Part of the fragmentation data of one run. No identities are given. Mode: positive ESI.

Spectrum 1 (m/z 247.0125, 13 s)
mass | INTENSITY
---: | ---:
102.0549 | 0.04
116.0719 | 0.04
132.0654 | 0.15
160.0603 | 0.20
175.0312 | 0.06
194.0050 | 0.09
195.0211 | 0.09
202.9838 | 0.04
203.0101 | 0.73
204.0287 | 0.04
205.0077 | 0.04
212.0153 | 0.66
213.9967 | 0.05
214.0149 | 0.04
221.0208 | 0.05
222.9997 | 0.24
231.9833 | 0.04
232.0050 | 1.00
233.0043 | 0.11
237.0008 | 0.05
241.0112 | 0.15
241.9936 | 0.06

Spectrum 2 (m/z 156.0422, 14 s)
mass | INTENSITY
---: | ---:
74.0965 | 0.18
75.0998 | 0.01
80.9478 | 0.01
96.9216 | 0.02
96.9685 | 0.01
98.9188 | 0.02
110.0712 | 0.05
112.0522 | 0.01
130.0629 | 0.13
131.0664 | 0.01
140.1433 | 0.01
156.0419 | 1.00

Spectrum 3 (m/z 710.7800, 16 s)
mass | INTENSITY
---: | ---:
80.9478 | 0.37
82.9448 | 0.13
90.9775 | 0.08
96.9217 | 0.87
98.9188 | 0.33
112.8956 | 1.00
114.8930 | 0.45
150.9789 | 0.06
160.0368 | 0.06
162.0518 | 0.05
191.0402 | 0.10
206.8971 | 0.12
207.0138 | 0.08
208.8936 | 0.05
216.9226 | 0.15
218.9225 | 0.05
222.8709 | 0.06
224.8678 | 0.06
403.0072 | 0.25
418.9833 | 0.10
460.9652 | 0.08
476.9412 | 0.06

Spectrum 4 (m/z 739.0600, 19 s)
mass | INTENSITY
---: | ---:
80.9479 | 0.25
96.9217 | 0.35
98.9201 | 0.13
112.8956 | 0.99
114.8931 | 0.42
132.0041 | 0.05
191.0430 | 0.11
199.9906 | 0.67
203.0552 | 0.17
207.0168 | 0.13
219.0289 | 0.06
255.0370 | 0.16
257.0777 | 0.06
269.0477 | 0.23
315.0790 | 1.00
323.0240 | 0.07
331.0581 | 0.19
337.0696 | 0.14
353.0396 | 0.16
359.0428 | 0.24
381.0244 | 0.41
403.0064 | 0.60

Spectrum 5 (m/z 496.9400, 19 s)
mass | INTENSITY
---: | ---:
80.9479 | 0.17
82.9449 | 0.10
96.9217 | 0.07
135.0027 | 0.06
198.8646 | 0.03
199.9931 | 0.03
203.0531 | 0.05
280.9654 | 0.03
287.0590 | 0.04
331.0434 | 0.06
353.0298 | 0.04
381.0238 | 0.17
402.9340 | 0.03
403.0072 | 1.00
404.0106 | 0.10
460.9656 | 0.25
462.9629 | 0.05

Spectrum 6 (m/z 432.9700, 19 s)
mass | INTENSITY
---: | ---:
80.9479 | 0.06
135.0028 | 0.05
204.0271 | 0.03
315.0791 | 0.04
337.0609 | 0.28
359.0430 | 0.07
396.9986 | 1.00
398.0022 | 0.11
398.9986 | 0.06

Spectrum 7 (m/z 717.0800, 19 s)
mass | INTENSITY
---: | ---:
96.9223 | 0.06
112.8957 | 0.22
114.8945 | 0.08
132.0043 | 0.07
199.9907 | 0.37
203.0556 | 0.10
203.0795 | 0.18
204.0272 | 0.11
255.0332 | 0.12
269.0482 | 0.22
287.0629 | 0.08
315.0789 | 1.00
316.0883 | 0.09
331.0562 | 0.06
337.0652 | 0.21
353.0405 | 0.09
359.0433 | 0.62
360.0535 | 0.08
381.0253 | 0.73
382.0350 | 0.08
403.0079 | 0.38
717.0860 | 0.17

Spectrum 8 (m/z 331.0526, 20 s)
mass | INTENSITY
---: | ---:
56.9651 | 0.05
80.9487 | 0.02
82.9455 | 0.02
96.9227 | 0.02
125.1089 | 0.02
164.0249 | 0.02
164.9299 | 0.04
170.9454 | 0.01
172.0298 | 0.01
181.0675 | 0.02
199.0755 | 0.05
211.0716 | 0.01
217.0893 | 0.02
225.0545 | 0.11
226.0614 | 0.01
243.0651 | 0.12
261.0800 | 0.02
269.0434 | 0.06
287.0540 | 0.15
288.0574 | 0.03
305.0643 | 0.06
331.0528 | 1.00

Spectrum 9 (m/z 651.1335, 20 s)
mass | INTENSITY
---: | ---:
269.0476 | 0.07
287.0580 | 0.03
315.0788 | 1.00
316.0822 | 0.13
359.0432 | 0.48
360.0464 | 0.06

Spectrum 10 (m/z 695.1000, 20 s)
mass | INTENSITY
---: | ---:
132.0047 | 0.04
138.0543 | 0.04
176.0685 | 0.04
199.9937 | 0.09
203.0796 | 0.04
204.0243 | 0.14
255.0372 | 0.04
257.0518 | 0.03
269.0476 | 0.23
279.0610 | 0.05
287.0589 | 0.08
301.0428 | 0.04
315.0792 | 0.60
316.0828 | 0.08
337.0611 | 0.58
338.0643 | 0.07
359.0433 | 1.00
360.0465 | 0.13
381.0307 | 0.05
403.0067 | 0.29
404.0179 | 0.04
695.0953 | 0.12

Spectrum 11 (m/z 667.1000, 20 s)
mass | INTENSITY
---: | ---:
315.0788 | 0.51
316.0820 | 0.06
331.0532 | 0.15
353.0342 | 0.03
375.0152 | 1.00
376.0181 | 0.12
377.0159 | 0.05

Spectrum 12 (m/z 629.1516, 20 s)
mass | INTENSITY
---: | ---:
204.0242 | 0.07
279.0552 | 0.03
315.0787 | 0.14
337.0610 | 1.00
338.0641 | 0.13

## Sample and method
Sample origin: Homo sapiens
MS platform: Q Exactive
Preparation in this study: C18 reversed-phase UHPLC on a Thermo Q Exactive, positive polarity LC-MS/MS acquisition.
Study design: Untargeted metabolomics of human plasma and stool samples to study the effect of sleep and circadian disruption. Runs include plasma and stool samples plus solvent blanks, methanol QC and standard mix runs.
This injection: method: C18 RP-UHPLC, positive mode, Q Exactive; material: blood plasma
Data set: ONR HumanStudy
